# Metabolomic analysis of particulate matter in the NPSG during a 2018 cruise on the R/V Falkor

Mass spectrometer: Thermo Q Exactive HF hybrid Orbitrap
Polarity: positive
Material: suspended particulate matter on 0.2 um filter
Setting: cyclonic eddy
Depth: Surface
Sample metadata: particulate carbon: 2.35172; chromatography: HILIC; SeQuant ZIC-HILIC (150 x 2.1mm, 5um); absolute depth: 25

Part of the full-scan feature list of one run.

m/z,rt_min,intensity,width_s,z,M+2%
350.964,13.82,1.1e5,44,-,-
215.164,13.82,1.0e5,51,-,-
119.069,13.82,4.3e4,16,-,-
285.030,13.82,3.8e4,6,-,-
169.050,13.83,1.0e5,330,-,-
98.069,13.83,5.3e4,270,-,-
141.001,13.83,4.4e4,4,-,-
357.191,13.83,4.0e4,7,-,-
304.978,13.85,1.5e5,38,-,-
197.154,13.85,9.0e4,98,-,-
262.985,13.85,5.1e4,20,-,-
277.199,13.85,4.5e4,19,-,-
128.020,13.85,4.3e4,8,-,-
313.143,13.85,3.9e4,12,-,-
99.532,13.85,3.8e4,8,-,-
325.202,13.86,4.0e4,9,-,-
220.118,13.88,4.8e4,62,-,-
294.191,13.88,3.9e4,13,-,-
198.149,13.89,3.7e4,6,-,-
167.154,13.92,4.4e4,9,-,-
117.103,13.92,4.2e4,5,-,-
154.123,13.92,3.6e4,4,-,-
161.133,13.94,4.3e4,8,-,-
177.091,13.95,4.1e4,5,-,-
97.040,13.97,3.6e4,7,-,-
102.128,13.99,4.0e4,60,-,-
149.133,13.99,3.9e4,17,-,-
258.134,14.00,6.4e4,176,-,-
292.139,14.00,4.2e4,11,-,-
334.223,14.02,5.4e4,250,-,-
99.041,14.02,4.3e4,10,-,-
100.113,14.05,6.9e4,404,-,-
165.114,14.05,3.8e4,18,-,-
341.994,14.06,6.4e4,39,-,-
185.154,14.06,5.2e4,19,-,-
261.134,14.06,4.5e4,22,-,-
138.055,14.06,3.8e4,8,-,-
142.123,14.06,3.7e4,13,-,-
167.067,14.08,1.4e5,277,-,-
153.127,14.08,4.6e4,6,-,-
